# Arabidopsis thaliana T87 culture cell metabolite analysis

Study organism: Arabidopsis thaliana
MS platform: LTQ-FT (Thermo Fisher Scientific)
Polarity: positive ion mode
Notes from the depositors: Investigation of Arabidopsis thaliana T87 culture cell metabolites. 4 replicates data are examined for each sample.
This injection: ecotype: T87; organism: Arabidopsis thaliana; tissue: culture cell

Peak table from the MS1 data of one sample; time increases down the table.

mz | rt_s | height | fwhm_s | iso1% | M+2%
207.159 | 2560 | 3.4e3 | 30 | - | -
294.255 | 2560 | 1.7e3 | 11 | - | -
267.235 | 2561 | 3.2e3 | 8 | - | -
620.438 | 2562 | 4.5e3 | 15 | - | -
730.540 | 2563 | 5.5e3 | 26 | - | -
707.464 | 2564 | 5.9e3 | 24 | - | -
705.527 | 2564 | 4.3e3 | 19 | - | -
272.191 | 2565 | 3.8e3 | 9 | - | -
710.483 | 2565 | 3.4e3 | 6 | - | -
709.479 | 2568 | 5.8e3 | 7 | - | -
686.485 | 2569 | 4.8e3 | 14 | - | -
769.360 | 2574 | 1.4e4 | 7 | - | -
266.233 | 2576 | 9.9e3 | 7 | - | -
340.196 | 2577 | 2.6e4 | 6 | - | -
351.185 | 2577 | 9.4e3 | 18 | - | -
233.793 | 2577 | 8.3e3 | 5 | - | -
232.138 | 2578 | 2.3e4 | 13 | - | -
350.683 | 2578 | 2.3e4 | 17 | 69 | -
330.690 | 2578 | 1.7e4 | 5 | - | -
226.464 | 2578 | 1.7e4 | 12 | 35 | -
661.393 | 2578 | 1.7e4 | 13 | - | -
233.790 | 2578 | 1.2e4 | 15 | - | -
696.468 | 2578 | 8.8e3 | 8 | - | -
351.182 | 2578 | 8.3e3 | 9 | - | -
679.533 | 2578 | 7.8e3 | 4 | - | -
350.687 | 2579 | 5.0e4 | 17 | 31 | -
697.401 | 2579 | 4.6e4 | 15 | - | -
348.206 | 2579 | 3.4e4 | 17 | 38 | -
348.203 | 2579 | 2.7e4 | 8 | 48 | -
359.172 | 2579 | 2.0e4 | 15 | - | -
1378.760 | 2579 | 1.7e4 | 8 | - | -
689.864 | 2579 | 1.5e4 | 11 | 89 | -
696.444 | 2579 | 1.4e4 | 13 | 63 | -
459.919 | 2579 | 9.0e3 | 9 | - | -
355.288 | 2579 | 6.4e3 | 7 | - | -
339.692 | 2579 | 3.8e4 | 13 | 30 | -
339.690 | 2579 | 3.4e4 | 13 | 33 | -
500.331 | 2579 | 2.9e4 | 11 | - | -
1374.859 | 2579 | 2.7e4 | 10 | 64 | -
1396.738 | 2579 | 2.0e4 | 9 | - | -
226.465 | 2579 | 1.9e4 | 9 | 31 | -
823.433 | 2579 | 1.6e4 | 5 | - | -
458.264 | 2579 | 1.2e4 | 7 | - | -
1003.496 | 2579 | 1.2e4 | 7 | - | -
678.866 | 2579 | 1.1e4 | 8 | - | -
696.458 | 2579 | 9.6e3 | 12 | - | -
687.381 | 2579 | 9.2e3 | 5 | - | -
459.916 | 2579 | 8.4e3 | 9 | - | -
362.224 | 2579 | 8.0e3 | 9 | - | -
680.420 | 2579 | 7.3e3 | 7 | - | -
339.698 | 2580 | 4.9e4 | 13 | 35 | -
1377.254 | 2580 | 4.3e4 | 10 | 88 | -
717.347 | 2580 | 3.9e4 | 16 | - | -
689.879 | 2580 | 3.9e4 | 12 | 79 | -
678.888 | 2580 | 3.3e4 | 9 | 35 | -
226.466 | 2580 | 2.5e4 | 8 | 24 | -
841.444 | 2580 | 2.5e4 | 9 | - | -
706.350 | 2580 | 2.2e4 | 13 | - | -
1046.542 | 2580 | 2.1e4 | 6 | - | -
226.463 | 2580 | 2.1e4 | 12 | 28 | -
687.414 | 2580 | 1.8e4 | 10 | 82 | -
689.892 | 2580 | 1.6e4 | 10 | 68 | -
678.900 | 2580 | 1.5e4 | 11 | - | -
232.139 | 2580 | 1.4e4 | 17 | 48 | -
499.317 | 2580 | 1.3e4 | 13 | - | -
517.327 | 2580 | 1.3e4 | 12 | - | -
724.427 | 2580 | 1.2e4 | 11 | - | -
226.461 | 2580 | 1.1e4 | 13 | 53 | -
330.693 | 2580 | 1.1e4 | 13 | - | -
1402.840 | 2580 | 9.5e3 | 6 | - | -
233.792 | 2580 | 9.1e3 | 18 | - | -
698.344 | 2580 | 8.2e3 | 16 | - | -
233.794 | 2580 | 7.9e3 | 11 | - | -
459.924 | 2580 | 7.5e3 | 10 | - | -
687.401 | 2581 | 4.2e4 | 10 | 83 | -
725.452 | 2581 | 3.8e4 | 9 | - | -
702.356 | 2581 | 2.6e4 | 15 | - | -
1384.739 | 2581 | 2.5e4 | 6 | 131 | -
330.690 | 2581 | 2.1e4 | 8 | - | -
350.681 | 2581 | 1.6e4 | 16 | - | -
355.279 | 2581 | 1.4e4 | 11 | - | -
459.929 | 2581 | 1.1e4 | 11 | - | -
698.403 | 2581 | 1.0e4 | 7 | - | -
701.399 | 2581 | 8.3e3 | 9 | - | -
349.183 | 2581 | 8.2e3 | 6 | - | -
701.387 | 2582 | 3.1e4 | 18 | - | -
348.711 | 2582 | 2.9e4 | 12 | - | -
1045.541 | 2582 | 2.4e4 | 10 | 98 | -
697.433 | 2582 | 2.2e4 | 8 | - | -
1039.059 | 2582 | 1.9e4 | 11 | - | -
350.690 | 2582 | 1.8e4 | 17 | - | -
232.142 | 2582 | 1.8e4 | 13 | 32 | -
1385.239 | 2582 | 1.7e4 | 6 | 187 | -
687.389 | 2582 | 1.7e4 | 10 | 85 | -
232.140 | 2582 | 1.5e4 | 17 | 38 | -
689.867 | 2582 | 1.2e4 | 6 | - | -
458.266 | 2582 | 9.9e3 | 6 | - | -
1358.834 | 2582 | 9.9e3 | 10 | - | -
679.361 | 2582 | 9.7e3 | 11 | - | -
232.137 | 2582 | 9.0e3 | 18 | 66 | -
